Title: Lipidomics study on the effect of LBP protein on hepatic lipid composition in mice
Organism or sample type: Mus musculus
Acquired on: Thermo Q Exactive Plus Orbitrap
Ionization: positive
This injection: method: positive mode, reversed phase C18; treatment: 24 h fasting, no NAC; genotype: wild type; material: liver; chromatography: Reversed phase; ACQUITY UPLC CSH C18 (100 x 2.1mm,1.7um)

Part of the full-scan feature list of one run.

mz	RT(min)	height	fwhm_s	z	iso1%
1470.022	17.49	1.2e6	48	-	-
1143.024	17.49	5.7e5	7	1	93
591.570	17.51	6.8e6	5	1	35
942.884	17.51	6.5e6	13	1	75
972.892	17.51	5.8e6	7	1	69
894.843	17.51	4.3e6	5	1	49
563.539	17.51	2.1e6	5	1	38
848.812	17.51	1.5e6	9	-	-
1347.241	17.51	1.5e6	6	1	83
1036.924	17.51	1.4e6	11	1	66
1312.202	17.51	7.4e5	9	1	116
1449.975	17.51	5.9e5	26	-	-
565.554	17.53	6.8e6	5	1	40
1105.009	17.53	4.8e6	6	1	76
617.586	17.53	1.9e6	5	1	41
593.586	17.53	1.9e6	7	-	-
764.522	17.53	1.0e6	144	-	-
895.806	17.53	9.5e5	5	-	-
1018.915	17.53	9.0e5	7	1	49
619.602	17.53	8.9e5	6	-	-
974.952	17.53	8.8e5	5	1	88
889.801	17.53	6.4e5	40	-	-
1110.970	17.53	5.5e5	6	-	-
1131.024	17.55	7.3e6	7	1	83
1157.040	17.55	6.8e6	7	1	85
912.852	17.55	2.0e6	5	-	-
992.900	17.55	1.8e6	6	1	64
1467.003	17.55	1.6e6	58	-	-
846.824	17.55	1.0e6	5	-	-
1135.978	17.55	1.0e6	5	1	78
658.539	17.55	8.0e5	55	-	-
885.842	17.55	7.9e5	6	-	-
1215.119	17.55	7.2e5	6	1	81
1183.053	17.57	3.2e6	7	1	108
886.835	17.57	3.1e6	5	1	74
995.919	17.57	1.3e6	12	-	-
1279.177	17.57	1.2e6	11	1	125
1210.072	17.57	8.4e5	9	-	-
1161.997	17.57	7.9e5	11	1	69
1060.005	17.57	6.2e5	4	-	-
834.826	17.59	4.8e6	11	1	53
1012.924	17.59	4.5e6	9	1	77
968.900	17.59	3.7e6	13	1	74
1032.988	17.59	2.9e6	5	1	61
1006.973	17.59	2.0e6	5	1	64
1044.989	17.59	1.0e6	6	1	77
1018.972	17.59	9.5e5	5	1	60
965.850	17.59	7.9e5	5	-	-
1020.929	17.59	5.9e5	8	1	93
992.956	17.62	2.5e6	6	1	63
913.814	17.62	1.6e6	5	1	85
607.566	17.62	1.5e6	6	-	-
978.940	17.62	1.3e6	6	-	-
918.840	17.62	1.2e6	6	-	-
1071.003	17.62	7.4e5	8	1	87
975.819	17.62	5.1e5	32	-	-
904.745	17.62	4.9e5	36	-	-
979.850	17.62	4.9e5	35	-	-
1097.015	17.64	2.9e6	4	1	83
994.914	17.64	1.8e6	9	-	-
635.543	17.64	9.1e5	162	-	-
1089.014	17.66	5.4e5	10	-	-
663.574	17.66	5.3e5	123	-	-
1127.061	17.68	9.3e6	5	1	83
860.841	17.68	1.4e6	6	-	-
1038.938	17.68	9.9e5	12	1	83
750.558	17.68	8.6e5	198	-	-
974.908	17.70	3.3e6	7	1	67
970.917	17.70	3.0e6	12	1	82
1159.055	17.70	2.8e6	7	1	86
808.810	17.70	1.2e6	5	-	-
645.618	17.70	8.5e5	5	-	-
878.915	17.70	7.6e5	10	-	-
646.621	17.70	6.6e5	5	-	-
944.901	17.72	6.9e6	8	1	69
1133.041	17.72	2.8e6	7	1	81
619.602	17.72	2.4e6	5	1	52
1090.952	17.72	1.9e6	6	1	81
1000.925	17.72	1.5e6	8	1	77
1186.074	17.72	1.1e6	8	1	61
1211.086	17.72	6.5e5	8	1	78
923.840	17.72	5.1e5	8	-	-
866.853	17.75	1.1e7	5	1	62
593.586	17.75	4.4e6	5	1	43
848.841	17.75	5.1e5	7	-	-
846.752	17.77	3.7e6	140	-	-
948.801	17.77	3.0e6	106	-	-
888.798	17.77	9.7e5	44	-	-
974.813	17.77	7.1e5	34	-	-
270.229	17.77	6.8e5	20	-	-
978.844	17.77	5.8e5	60	-	-
988.925	17.79	1.0e7	7	1	72
996.932	17.79	1.5e6	9	1	75
1347.241	17.79	1.2e6	13	1	80
1040.954	17.79	1.0e6	8	1	68
1032.988	17.79	9.8e5	5	1	78
1022.945	17.79	7.0e5	8	-	-
1061.019	17.79	5.8e5	8	-	-
1073.017	17.79	5.8e5	5	1	63
862.857	17.81	4.8e6	4	1	61
936.891	17.81	4.8e6	5	1	58
1014.941	17.81	3.7e6	7	1	71
1091.028	17.81	9.8e5	5	1	61
1193.108	17.83	2.1e6	4	1	100
655.545	17.83	1.4e6	8	1	50
1117.045	17.83	7.3e5	7	-	-
1384.232	17.83	6.5e5	5	-	-
876.878	17.83	6.1e5	9	-	-
1409.247	17.83	5.8e5	8	1	76
879.918	17.83	5.2e5	14	-	-
876.900	17.83	4.9e5	22	-	-
369.351	17.86	2.4e6	5	-	-
953.830	17.86	2.3e6	8	-	-
922.860	17.86	2.2e6	7	1	66
896.840	17.86	1.6e6	4	1	55
1188.088	17.86	4.7e5	13	-	-
791.668	17.88	7.6e6	7	1	63
535.429	17.88	4.5e6	5	1	40
269.226	17.88	2.5e6	26	-	-
1165.076	17.88	2.4e6	4	1	116
1002.940	17.88	7.2e5	5	1	86
399.304	17.88	5.9e5	5	-	-
1162.074	17.88	5.9e5	9	-	-
301.232	17.88	5.1e5	12	-	-
1151.044	17.90	1.1e7	7	1	88
1049.925	17.90	1.1e7	5	1	83
1094.980	17.90	5.1e6	5	1	57
1137.029	17.90	4.7e6	7	1	90
946.916	17.90	4.2e6	7	1	67
1092.966	17.90	3.8e6	7	1	80
1071.906	17.90	2.0e6	8	1	74
972.931	17.90	1.8e6	8	1	67
890.816	17.90	1.3e6	168	-	-
647.633	17.90	1.2e6	5	1	40
976.924	17.90	1.1e6	7	1	78
1179.103	17.90	9.7e5	5	1	50
1319.086	17.90	7.5e5	7	-	-
1108.993	17.90	7.1e5	7	1	59
266.734	17.90	6.6e5	7	-	-
920.900	17.92	8.3e6	5	1	60
621.617	17.92	1.5e6	4	1	49
793.683	17.94	7.2e6	17	1	55
894.883	17.94	5.2e6	4	1	59
537.445	17.94	1.3e6	20	1	46
444.374	17.94	7.2e5	4	-	-
1016.956	17.97	1.6e6	7	1	63
1091.955	17.97	1.2e6	5	-	-
1042.971	17.97	1.1e6	7	1	70
1272.088	17.97	6.3e5	4	-	-
1385.246	17.97	6.0e5	7	1	114
1359.232	17.97	4.8e5	5	-	-
990.940	17.99	2.5e6	7	1	73
1080.966	17.99	1.0e6	7	1	94
1191.097	18.01	9.9e5	7	1	89
1261.169	18.03	5.7e6	4	1	99
1121.016	18.03	6.2e5	7	-	-
862.785	18.05	1.3e6	180	-	-
285.257	18.05	1.2e6	5	-	-
1094.982	18.08	8.0e6	9	1	72
1179.075	18.08	3.6e6	5	1	86
1090.951	18.08	3.3e6	5	1	79
944.861	18.08	2.1e6	103	-	-
1175.044	18.08	2.0e6	4	-	-
1064.936	18.08	2.0e6	5	1	88
1165.060	18.08	1.6e6	7	1	86
1149.031	18.08	1.5e6	5	1	79
1078.958	18.08	1.5e6	5	-	-
1234.142	18.08	1.3e6	6	-	-
1123.014	18.08	1.3e6	13	1	79
970.875	18.08	9.8e5	42	-	-
974.950	18.08	9.5e5	5	1	79
943.848	18.08	9.0e5	102	-	-
819.696	18.08	6.4e5	9	1	43
1135.018	18.08	6.1e5	5	1	82
1006.876	18.08	5.6e5	29	-	-
1246.158	18.10	4.0e6	5	1	86
316.042	18.10	2.3e6	5	-	-
315.792	18.10	2.3e6	5	-	-
1147.033	18.10	5.6e5	8	1	110
1049.925	18.12	6.4e6	5	1	72
1138.032	18.12	4.7e6	6	1	46
1098.025	18.12	4.2e6	5	1	40
1092.965	18.12	2.8e6	8	-	-
922.915	18.12	1.7e6	5	-	-
1273.100	18.12	6.8e5	4	1	90
1299.115	18.12	6.5e5	4	-	-
1123.035	18.14	7.7e6	4	1	98
1071.008	18.14	2.0e6	5	1	84
1173.046	18.14	5.9e5	12	1	74
821.712	18.14	5.7e5	9	-	-
1150.054	18.18	6.2e5	8	-	-
1329.232	18.21	3.9e6	4	1	110
1111.035	18.21	1.9e6	5	-	-
1085.019	18.21	1.1e6	5	1	78
1092.966	18.23	5.1e6	5	1	80
610.540	18.23	2.0e6	200	-	-
968.860	18.23	1.1e6	73	1	58
919.757	18.23	5.4e5	57	-	-
1050.928	18.25	2.9e6	5	-	-
1177.062	18.25	2.4e6	8	1	79
